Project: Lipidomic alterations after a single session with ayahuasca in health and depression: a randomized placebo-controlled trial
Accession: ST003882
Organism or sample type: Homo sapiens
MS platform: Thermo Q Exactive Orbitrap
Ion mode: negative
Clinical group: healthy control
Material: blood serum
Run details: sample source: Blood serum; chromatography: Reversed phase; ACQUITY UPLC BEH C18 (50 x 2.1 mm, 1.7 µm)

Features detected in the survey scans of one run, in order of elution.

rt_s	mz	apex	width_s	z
814	481.2211	1.6e5	8	-
814	433.2444	1.4e5	7	-
814	510.2562	1.4e5	6	-
814	399.2390	1.3e5	7	-
814	466.2295	1.2e5	5	-
814	531.3168	1.2e5	7	-
814	183.0046	1.1e5	6	-
815	217.0201	3.3e5	21	-
816	468.3069	1.9e5	8	-
816	411.1793	1.6e5	10	-
816	445.2441	1.6e5	14	-
816	461.2395	1.5e5	9	-
816	419.2287	1.4e5	10	-
816	285.1344	1.1e5	10	-
816	234.9756	2.2e5	19	-
816	974.5644	2.1e5	15	-
816	489.2702	1.9e5	9	-
816	473.2757	1.9e5	6	-
816	482.2243	1.8e5	7	-
817	145.0869	1.9e5	10	-
817	141.0614	1.8e5	23	-
817	153.0920	1.5e5	14	-
818	403.1971	1.8e5	19	-
818	201.0356	1.7e5	9	-
818	449.0978	1.7e5	15	-
818	301.1295	1.5e5	11	-
818	216.9799	1.5e5	6	-
818	218.0431	1.3e5	9	-
819	216.9857	2.4e5	7	-
819	475.2548	2.2e5	4	-
819	371.2079	1.2e5	9	-
819	712.9618	1.2e5	4	-
819	534.9856	1.1e5	4	-
819	427.1742	1.0e5	7	-
819	417.2498	1.9e5	8	-
819	216.9820	1.2e5	7	-
819	253.1446	9.8e4	5	-
819	214.1533	8.7e4	6	-
820	264.9461	3.6e5	25	-
820	127.8973	1.7e5	10	-
821	127.0400	2.0e5	13	-
821	217.0232	1.4e5	5	-
821	359.0839	9.7e4	6	-
821	126.9871	9.1e4	6	-
822	517.3006	1.5e5	6	-
822	212.1292	1.1e5	10	-
822	297.2801	9.6e4	3	-
822	197.0203	8.3e4	13	-
822	141.0226	3.3e5	14	-
822	125.9001	2.9e5	13	-
822	144.1110	1.1e5	4	-
822	785.0082	7.9e4	4	-
823	247.0136	2.9e5	4	-
823	173.0818	2.5e5	11	-
823	171.0275	1.5e5	6	-
824	231.0358	1.2e5	4	-
824	225.1495	9.4e4	12	-
824	211.0977	7.8e4	13	-
824	291.0078	7.4e4	6	-
824	401.1813	7.4e4	7	-
824	217.0905	1.8e5	12	-
824	674.9145	9.7e4	3	-
824	315.1813	6.8e4	5	-
824	305.2488	6.2e4	5	-
825	174.0019	4.0e5	4	-
825	197.9633	3.2e5	5	-
825	117.0193	2.9e5	7	-
825	429.2132	8.3e4	4	-
825	303.1449	7.2e4	5	-
826	358.9344	4.1e5	5	-
826	434.9200	3.1e5	5	-
826	507.3546	2.7e5	3	-
826	352.9174	2.6e5	6	-
826	440.9375	1.6e5	5	-
826	516.9233	1.3e5	6	-
826	256.9456	9.4e4	6	-
827	178.9632	2.7e5	6	-
827	260.8732	9.8e4	3	-
827	292.9058	9.4e4	3	-
827	260.9536	8.8e4	4	-
827	336.8594	8.7e4	4	-
827	169.0507	7.1e4	7	-
827	157.9942	7.0e4	8	-
828	282.9482	1.8e5	6	-
828	223.7984	1.7e5	13	-
828	343.1762	8.5e4	11	-
828	257.1761	7.7e4	5	-
828	434.9331	6.9e4	4	-
828	148.9701	1.8e5	12	-
828	225.7959	9.3e4	13	-
828	271.1917	7.4e4	6	-
828	311.2594	6.8e4	10	-
829	125.9002	2.3e5	5	-
829	489.2482	8.8e4	7	-
829	241.0389	7.2e4	6	-
831	277.1295	6.6e4	6	-
832	137.0608	2.2e5	2	-
833	294.1793	8.4e4	7	-
834	279.9178	2.1e5	4	-
834	537.3469	3.0e5	3	1
834	405.2861	6.7e4	4	-
835	303.1450	8.2e4	4	-
